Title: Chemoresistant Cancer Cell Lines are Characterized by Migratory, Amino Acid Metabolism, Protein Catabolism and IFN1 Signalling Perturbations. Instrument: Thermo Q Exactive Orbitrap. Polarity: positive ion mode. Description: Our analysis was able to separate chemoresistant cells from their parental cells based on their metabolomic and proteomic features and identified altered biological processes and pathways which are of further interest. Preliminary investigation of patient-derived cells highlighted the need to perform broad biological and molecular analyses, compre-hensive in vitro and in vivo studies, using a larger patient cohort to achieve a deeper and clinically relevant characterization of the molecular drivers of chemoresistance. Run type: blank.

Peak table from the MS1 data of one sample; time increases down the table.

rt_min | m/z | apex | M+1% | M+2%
15.93 | 1106.2421 | 1.2e6 | 75 | -
15.93 | 770.8147 | 1.0e6 | - | -
15.95 | 98.3106 | 1.3e6 | - | -
15.95 | 1126.2498 | 1.0e6 | - | -
15.95 | 622.3575 | 1.0e6 | - | -
15.95 | 581.8376 | 8.6e5 | - | -
15.95 | 426.8690 | 7.1e5 | - | -
15.95 | 98.3074 | 6.5e5 | - | -
15.95 | 100.7530 | 4.8e5 | - | -
15.96 | 854.7951 | 9.2e5 | - | -
15.96 | 135.6365 | 7.3e5 | - | -
15.96 | 884.7045 | 7.2e5 | - | -
15.98 | 1022.2597 | 1.2e6 | - | -
15.98 | 1199.7441 | 9.5e5 | - | -
15.98 | 145.0052 | 9.2e5 | - | -
15.98 | 168.9219 | 6.4e5 | - | -
15.99 | 1084.7627 | 1.1e6 | - | -
15.99 | 1159.2259 | 7.6e5 | 146 | -
16.01 | 610.8136 | 7.7e5 | - | -
16.01 | 146.9595 | 5.4e5 | - | -
16.02 | 1043.7409 | 1.3e6 | - | -
16.02 | 404.7343 | 1.0e6 | - | -
16.02 | 764.7387 | 9.2e5 | - | -
16.02 | 499.8292 | 9.0e5 | - | -
16.02 | 884.8840 | 7.8e5 | - | -
16.02 | 393.8640 | 6.3e5 | - | -
16.04 | 188.1759 | 1.2e6 | - | -
16.04 | 128.9125 | 7.7e5 | - | -
16.04 | 415.7243 | 5.7e5 | - | -
16.05 | 1127.7222 | 9.6e5 | - | -
16.07 | 276.9147 | 1.3e6 | - | -
16.07 | 728.3222 | 1.2e6 | - | -
16.07 | 95.8677 | 7.7e5 | - | -
16.08 | 1264.6891 | 1.2e6 | - | -
16.08 | 466.8438 | 1.1e6 | - | -
16.10 | 748.8323 | 1.1e6 | - | -
16.10 | 832.8147 | 1.0e6 | - | -
16.10 | 126.3050 | 9.3e5 | - | -
16.10 | 104.0084 | 8.5e5 | - | -
16.10 | 116.9734 | 8.4e5 | - | -
16.10 | 781.3061 | 6.8e5 | - | -
16.10 | 92.4234 | 5.3e5 | - | -
16.11 | 812.8062 | 9.5e5 | - | -
16.11 | 296.9358 | 8.2e5 | - | -
16.11 | 896.7868 | 6.8e5 | - | -
16.11 | 91.4214 | 5.3e5 | - | -
16.11 | 92.0581 | 5.1e5 | - | -
16.13 | 1126.2508 | 9.6e5 | - | -
16.13 | 706.8404 | 9.2e5 | - | -
16.13 | 610.9165 | 8.0e5 | - | -
16.14 | 559.8564 | 1.3e6 | - | -
16.14 | 446.8157 | 8.0e5 | - | -
16.14 | 123.8623 | 6.8e5 | - | -
16.14 | 716.8961 | 6.4e5 | - | -
16.16 | 949.2666 | 9.0e5 | - | -
16.16 | 126.3008 | 4.7e5 | - | -
16.19 | 780.8300 | 1.2e6 | - | -
16.19 | 442.8752 | 4.4e5 | - | -
16.20 | 86.5366 | 1.2e6 | - | -
16.20 | 382.8799 | 7.8e5 | - | -
16.20 | 105.1994 | 7.6e5 | - | -
16.20 | 325.8490 | 5.7e5 | - | -
16.20 | 1042.7690 | 5.7e5 | - | -
16.20 | 656.8337 | 5.7e5 | - | -
16.20 | 328.8419 | 5.1e5 | - | -
16.22 | 1211.7054 | 1.0e6 | - | -
16.22 | 716.7645 | 7.6e5 | - | -
16.22 | 728.8241 | 5.1e5 | - | -
16.23 | 243.8793 | 1.3e6 | - | -
16.23 | 874.8056 | 9.0e5 | - | -
16.23 | 1168.2429 | 6.9e5 | - | -
16.23 | 107.6388 | 4.3e5 | - | -
16.25 | 696.8564 | 1.1e6 | - | -
16.25 | 363.2443 | 9.0e5 | - | -
16.25 | 633.3500 | 8.7e5 | - | -
16.25 | 217.1050 | 5.1e5 | - | -
16.26 | 1054.7563 | 1.2e6 | - | -
16.26 | 938.2777 | 1.2e6 | - | -
16.26 | 86.5365 | 1.1e6 | - | -
16.26 | 623.8289 | 8.4e5 | - | -
16.26 | 415.7241 | 6.8e5 | - | -
16.28 | 98.3104 | 1.2e6 | - | -
16.28 | 1263.2128 | 1.1e6 | - | -
16.28 | 1075.2408 | 8.5e5 | 94 | -
16.28 | 213.9394 | 7.9e5 | - | -
16.28 | 323.8511 | 6.2e5 | - | -
16.29 | 1232.2169 | 1.3e6 | - | -
16.29 | 144.9727 | 1.3e6 | - | -
16.29 | 318.8848 | 9.1e5 | - | -
16.29 | 95.8679 | 7.0e5 | - | -
16.29 | 742.7561 | 6.0e5 | - | -
16.31 | 980.7679 | 9.8e5 | - | -
16.31 | 1084.2583 | 9.6e5 | 76 | -
16.31 | 781.3048 | 5.4e5 | - | -
16.32 | 380.9264 | 7.4e5 | - | -
16.32 | 104.1070 | 4.7e5 | - | -
16.34 | 86.5360 | 1.0e6 | - | -
16.34 | 1000.7770 | 9.5e5 | - | -
16.34 | 826.7396 | 8.2e5 | - | -
16.35 | 612.8325 | 9.9e5 | - | -
16.37 | 98.3106 | 1.0e6 | - | -
16.37 | 168.9190 | 6.2e5 | - | -
16.37 | 147.0002 | 6.2e5 | - | -
16.39 | 950.7378 | 1.2e6 | - | -
16.39 | 896.2864 | 1.1e6 | - | -
16.39 | 1190.7236 | 1.1e6 | - | -
16.39 | 1243.7063 | 9.4e5 | - | -
16.39 | 866.7510 | 8.8e5 | - | -
16.39 | 420.8669 | 6.9e5 | - | -
16.40 | 759.8219 | 1.0e6 | - | -
16.40 | 1001.7471 | 9.5e5 | - | -
16.40 | 820.8199 | 9.5e5 | - | -
16.40 | 958.7872 | 8.1e5 | - | -
16.40 | 675.8402 | 6.7e5 | - | -
16.40 | 444.9056 | 6.6e5 | - | -
16.42 | 548.8215 | 7.3e5 | - | -
16.43 | 253.9320 | 6.7e5 | - | -
16.43 | 464.9171 | 6.5e5 | - | -
16.45 | 128.9336 | 1.2e6 | - | -
16.45 | 572.8516 | 9.2e5 | - | -
16.45 | 210.8987 | 6.0e5 | - | -
16.48 | 864.7997 | 1.1e6 | - | -
16.48 | 402.8544 | 6.4e5 | - | -
16.48 | 91.4213 | 5.0e5 | - | -
16.49 | 1095.2510 | 1.2e6 | - | -
16.49 | 95.0605 | 5.6e5 | - | -
16.51 | 1148.7331 | 8.4e5 | - | -
16.51 | 1042.2665 | 7.7e5 | - | -
16.52 | 1169.7119 | 7.0e5 | - | -
16.52 | 160.1810 | 6.7e5 | - | -
16.52 | 509.8509 | 6.4e5 | - | -
16.52 | 1095.7525 | 6.3e5 | - | -
16.52 | 90.0914 | 4.2e5 | - | -
16.54 | 250.1607 | 1.2e6 | - | -
16.54 | 413.8600 | 1.1e6 | - | -
16.54 | 402.9099 | 6.8e5 | - | -
16.54 | 1264.6887 | 6.8e5 | - | -
16.54 | 374.2353 | 5.0e5 | - | -
16.55 | 790.8221 | 1.2e6 | - | -
16.55 | 446.8151 | 7.8e5 | - | -
16.55 | 958.7860 | 7.4e5 | - | -
16.55 | 706.8403 | 7.0e5 | - | -
16.55 | 234.8933 | 6.6e5 | - | -
16.55 | 1199.7427 | 6.6e5 | - | -
16.55 | 820.8198 | 5.3e5 | - | -
16.57 | 146.9972 | 8.3e5 | - | -
16.57 | 173.0785 | 6.5e5 | - | -
16.58 | 780.8216 | 9.7e5 | - | -
16.58 | 1064.2499 | 9.3e5 | - | -
16.58 | 833.7873 | 7.6e5 | - | -
16.58 | 404.8869 | 7.5e5 | - | -
16.58 | 764.7364 | 5.8e5 | - | -
16.61 | 770.3118 | 9.8e5 | - | -
16.61 | 728.3203 | 8.9e5 | - | -
16.61 | 686.3301 | 7.8e5 | - | -
16.61 | 791.7945 | 7.3e5 | - | -
16.61 | 382.8797 | 6.5e5 | - | -
16.61 | 904.8030 | 5.6e5 | - | -
16.61 | 217.1053 | 3.9e5 | - | -
16.63 | 1032.7597 | 1.2e6 | - | -
16.63 | 1273.7087 | 1.0e6 | - | -
16.63 | 1034.7213 | 7.2e5 | - | -
16.64 | 128.9141 | 1.3e6 | - | -
16.64 | 144.9356 | 9.2e5 | - | -
16.64 | 86.5365 | 8.3e5 | - | -
16.64 | 812.8058 | 5.3e5 | - | -
16.66 | 703.4994 | 8.7e5 | - | -
16.66 | 1054.7501 | 8.7e5 | - | -
16.66 | 146.9595 | 7.2e5 | - | -
16.67 | 128.9943 | 9.6e5 | - | -
16.67 | 664.3504 | 8.8e5 | 67 | -
16.67 | 145.0307 | 6.4e5 | - | -
16.69 | 488.8701 | 7.4e5 | - | -
16.69 | 192.1386 | 7.4e5 | - | -
16.69 | 146.9646 | 6.2e5 | - | -
16.69 | 213.9398 | 4.1e5 | - | -
16.70 | 633.3502 | 6.9e5 | - | -
16.70 | 425.8680 | 5.5e5 | - | -
16.72 | 249.1846 | 5.9e5 | - | -
16.73 | 770.3118 | 5.8e5 | - | -
16.76 | 413.8601 | 1.2e6 | - | -
16.76 | 340.2398 | 5.7e5 | - | -
16.78 | 464.8572 | 4.8e5 | - | -
16.79 | 234.8937 | 5.3e5 | - | -
16.79 | 854.2965 | 5.0e5 | - | -
16.81 | 145.0265 | 1.0e6 | - | -
16.81 | 128.9402 | 9.1e5 | - | -
16.81 | 215.0351 | 3.6e5 | - | -
16.82 | 864.7897 | 7.6e5 | - | -
16.82 | 447.8499 | 6.1e5 | - | -
16.82 | 186.9567 | 4.1e5 | - | -
16.84 | 128.9330 | 1.3e6 | - | -
16.84 | 128.9167 | 8.5e5 | - | -
16.84 | 696.8546 | 7.9e5 | - | -
16.88 | 340.2811 | 5.9e5 | - | -
16.90 | 128.9934 | 9.3e5 | - | -
16.90 | 86.5365 | 5.6e5 | - | -
16.91 | 464.3350 | 9.6e5 | - | -
16.91 | 612.8716 | 6.0e5 | - | -
16.91 | 1095.2489 | 5.3e5 | - | -
16.93 | 446.8747 | 4.4e5 | - | -
16.94 | 144.9372 | 9.5e5 | - | -
16.94 | 266.8808 | 5.0e5 | - | -
16.96 | 212.1056 | 5.1e5 | - | -
16.96 | 227.1874 | 4.6e5 | - | -
16.99 | 352.7548 | 5.6e5 | - | -
16.99 | 351.2731 | 5.4e5 | - | -
16.99 | 332.8521 | 4.9e5 | - | -
16.99 | 128.9165 | 4.9e5 | - | -
17.00 | 128.9404 | 1.0e6 | - | -
17.02 | 144.9382 | 1.1e6 | - | -
17.03 | 147.0031 | 1.1e6 | - | -
17.03 | 128.9909 | 4.6e5 | - | -
17.05 | 171.1489 | 5.8e5 | - | -
17.05 | 212.0329 | 5.0e5 | - | -
17.09 | 324.8257 | 4.9e5 | - | -
17.11 | 130.1591 | 4.8e5 | - | -
17.11 | 331.7562 | 4.1e5 | - | -
17.13 | 145.0259 | 9.4e5 | - | -
17.13 | 351.2730 | 5.0e5 | - | -
17.13 | 103.9514 | 3.7e5 | - | -
17.13 | 404.2330 | 3.2e5 | - | -
17.16 | 209.1651 | 6.8e5 | - | -
17.16 | 590.8585 | 4.2e5 | - | -
17.16 | 202.9218 | 3.3e5 | - | -
17.17 | 147.0294 | 3.7e5 | - | -
17.20 | 464.8353 | 4.3e5 | - | -
17.20 | 131.1180 | 3.9e5 | - | -
17.20 | 186.1240 | 3.3e5 | - | -
17.22 | 229.1814 | 6.7e5 | - | -
17.23 | 146.9588 | 1.2e6 | - | -
17.23 | 160.9166 | 5.1e5 | - | -
17.25 | 146.9706 | 9.4e5 | - | -
17.26 | 144.1021 | 4.2e5 | - | -
17.26 | 250.1185 | 4.0e5 | - | -
17.29 | 600.4061 | 3.9e5 | - | -
17.31 | 95.0605 | 6.5e5 | - | -
17.31 | 621.3834 | 3.9e5 | - | -
17.31 | 326.8280 | 1.6e5 | - | -
17.32 | 146.9682 | 1.3e6 | - | -
17.32 | 104.1070 | 7.0e5 | - | -
17.34 | 144.9564 | 8.2e5 | - | -
17.34 | 122.9802 | 4.6e5 | - | -
17.34 | 279.1590 | 4.4e5 | - | -
17.35 | 146.9960 | 6.6e5 | - | -
17.35 | 175.1192 | 6.0e5 | - | -
17.37 | 332.1223 | 4.3e5 | - | -
17.37 | 133.9597 | 4.2e5 | - | -
17.37 | 105.9574 | 3.7e5 | - | -
17.38 | 144.1038 | 4.3e5 | - | -
17.40 | 89.1073 | 3.1e5 | - | -
17.40 | 224.9146 | 2.7e5 | - | -
17.41 | 145.0286 | 1.3e6 | - | -
17.41 | 322.8276 | 5.2e5 | - | -
17.41 | 1030.7730 | 4.2e5 | - | -
17.41 | 118.0824 | 3.4e5 | - | -
17.41 | 130.0972 | 2.3e5 | - | -
17.43 | 192.1386 | 8.0e5 | - | -
17.43 | 160.1809 | 6.6e5 | - | -
17.43 | 322.8671 | 4.4e5 | - | -
17.43 | 335.8094 | 4.4e5 | - | -
17.43 | 570.8465 | 3.6e5 | - | -
17.43 | 85.0639 | 2.5e5 | - | -
17.45 | 456.3522 | 4.9e5 | - | -
17.45 | 464.8352 | 4.8e5 | - | -
17.48 | 300.2040 | 7.0e5 | - | -
17.48 | 119.0896 | 6.5e5 | - | -
17.48 | 147.0264 | 6.1e5 | - | -
17.51 | 285.8169 | 8.5e5 | - | -
17.51 | 147.0036 | 7.2e5 | - | -
17.51 | 340.2169 | 6.9e5 | - | -
17.51 | 413.2888 | 5.8e5 | - | -
17.51 | 414.7816 | 4.5e5 | - | -
17.52 | 391.2839 | 6.8e5 | - | -
17.52 | 375.2390 | 3.6e5 | - | -
17.54 | 144.9352 | 1.3e6 | - | -
17.55 | 330.1236 | 7.6e5 | - | -
17.55 | 333.8111 | 7.0e5 | - | -
17.55 | 694.8478 | 5.8e5 | - | -
17.55 | 289.0971 | 4.9e5 | - | -
17.55 | 153.8593 | 4.3e5 | - | -
17.55 | 223.0967 | 4.2e5 | - | -
17.57 | 89.0710 | 3.7e5 | - | -
17.57 | 674.8372 | 3.5e5 | - | -
17.58 | 232.1905 | 3.8e5 | - | -
17.60 | 417.7750 | 8.4e5 | - | -
17.60 | 119.1179 | 7.5e5 | - | -
17.60 | 600.4051 | 5.3e5 | - | -
17.60 | 92.0582 | 3.3e5 | - | -
17.60 | 239.1275 | 3.2e5 | - | -
17.60 | 326.8282 | 1.7e5 | - | -
17.61 | 276.1957 | 1.1e6 | - | -
17.61 | 146.9962 | 1.0e6 | - | -
17.61 | 372.2499 | 3.4e5 | - | -
17.63 | 196.8842 | 1.1e6 | - | -
17.63 | 257.1499 | 5.7e5 | - | -
17.63 | 100.1121 | 5.0e5 | - | -
17.63 | 118.0824 | 3.5e5 | - | -
17.64 | 131.9617 | 8.3e5 | - | -
17.64 | 147.0271 | 5.8e5 | - | -
17.64 | 195.1224 | 5.7e5 | - | -
17.64 | 778.8290 | 5.4e5 | - | -
17.64 | 332.1220 | 4.9e5 | - | -
17.64 | 186.1240 | 4.1e5 | - | -
17.64 | 97.9914 | 3.8e5 | - | -
17.64 | 274.9361 | 3.1e5 | - | -
17.66 | 349.7665 | 5.3e5 | - | -
17.66 | 334.8488 | 4.2e5 | - | -
17.66 | 272.2332 | 3.8e5 | - | -
17.66 | 151.0967 | 3.6e5 | - | -
17.67 | 125.9535 | 5.4e5 | - | -
17.67 | 343.3061 | 5.2e5 | - | -
17.67 | 129.9574 | 3.8e5 | - | -
17.69 | 146.9581 | 4.2e5 | - | -
17.69 | 250.1184 | 4.1e5 | - | -
17.70 | 146.9999 | 1.1e6 | - | -
17.70 | 226.8879 | 2.6e5 | - | -
17.72 | 144.9374 | 1.2e6 | - | -
17.72 | 146.9637 | 9.5e5 | - | -
17.72 | 104.0706 | 7.2e5 | - | -
17.72 | 502.7112 | 6.8e5 | - | -
17.72 | 146.9334 | 6.2e5 | - | -
17.72 | 331.8131 | 5.4e5 | - | -
17.72 | 144.9563 | 5.0e5 | - | -
17.72 | 400.2440 | 4.6e5 | - | -
17.73 | 266.8805 | 4.3e5 | - | -
17.75 | 217.1070 | 4.6e5 | - | -
17.77 | 281.8201 | 1.1e6 | - | -
17.77 | 277.2294 | 9.9e5 | - | -
17.77 | 288.2533 | 8.8e5 | - | -
17.77 | 149.0232 | 6.7e5 | - | -
17.77 | 225.1314 | 4.7e5 | - | -
17.77 | 224.9142 | 4.3e5 | - | -
17.77 | 232.1907 | 4.0e5 | - | -
17.77 | 106.9570 | 3.5e5 | - | -
17.77 | 85.0638 | 2.7e5 | - | -
17.78 | 164.9815 | 1.0e6 | - | -
17.80 | 151.8616 | 6.4e5 | - | -
17.81 | 246.8761 | 1.3e6 | - | -
17.81 | 139.0180 | 5.7e5 | - | -
17.83 | 272.2334 | 4.4e5 | - | -
17.83 | 289.0971 | 3.5e5 | - | -
17.84 | 123.9548 | 8.3e5 | - | -
17.84 | 322.8671 | 4.0e5 | - | -
17.84 | 342.7767 | 3.4e5 | - | -
17.84 | 144.1023 | 3.0e5 | - | -
17.86 | 372.2496 | 4.2e5 | - | -
17.86 | 226.9125 | 3.3e5 | - | -
17.86 | 356.8561 | 2.8e5 | - | -
17.87 | 123.0552 | 8.6e5 | - | -
17.89 | 145.0281 | 1.3e6 | - | -
17.89 | 147.0278 | 5.6e5 | - | -
17.89 | 146.0815 | 3.7e5 | - | -
17.89 | 277.1994 | 3.1e5 | - | -
17.90 | 300.2039 | 4.9e5 | - | -
17.90 | 97.9914 | 4.5e5 | - | -
17.90 | 383.2171 | 3.6e5 | - | -
17.90 | 123.0404 | 3.5e5 | - | -
17.90 | 105.9574 | 3.2e5 | - | -
17.92 | 334.8737 | 3.5e5 | - | -
17.93 | 250.8916 | 1.0e6 | - | -
17.93 | 166.9802 | 6.7e5 | - | -
17.95 | 146.9995 | 1.1e6 | - | -
17.95 | 184.9201 | 9.2e5 | - | -
17.95 | 290.8843 | 3.6e5 | - | -
17.95 | 217.0332 | 3.2e5 | - | -
17.95 | 542.8568 | 3.0e5 | - | -
17.96 | 343.3048 | 3.9e5 | - | -
17.96 | 146.9258 | 3.7e5 | - | -
17.96 | 222.1122 | 3.1e5 | - | -
17.99 | 266.8656 | 5.9e5 | - | -
17.99 | 340.2044 | 3.2e5 | - | -
17.99 | 388.2530 | 3.0e5 | - | -
18.01 | 146.9577 | 6.3e5 | - | -
18.01 | 114.0915 | 4.5e5 | - | -
18.01 | 324.8657 | 4.5e5 | - | -
18.01 | 332.1214 | 3.5e5 | - | -
18.01 | 412.8479 | 3.4e5 | - | -
18.01 | 328.8635 | 3.2e5 | - | -
18.02 | 88.0756 | 5.0e5 | - | -
18.02 | 153.8593 | 3.4e5 | - | -
18.02 | 235.9450 | 2.9e5 | - | -
18.04 | 90.0914 | 6.1e5 | - | -
18.04 | 146.9331 | 5.5e5 | - | -
18.04 | 118.0824 | 3.2e5 | - | -
18.04 | 178.0860 | 3.1e5 | - | -
18.06 | 200.8940 | 9.2e5 | - | -
18.06 | 223.0966 | 3.6e5 | - | -
18.07 | 227.6769 | 1.0e6 | - | -
18.07 | 504.7087 | 3.8e5 | - | -
18.07 | 106.9570 | 2.9e5 | - | -
18.07 | 424.7417 | 2.8e5 | - | -
18.09 | 215.0353 | 9.9e5 | - | -
18.09 | 502.7111 | 4.8e5 | - | -
18.09 | 233.9464 | 3.8e5 | - | -
18.09 | 151.0967 | 3.4e5 | - | -
18.09 | 355.2229 | 2.6e5 | - | -
18.12 | 282.8397 | 7.1e5 | - | -
18.12 | 217.1070 | 2.6e5 | - | -
18.13 | 344.8401 | 4.1e5 | - | -
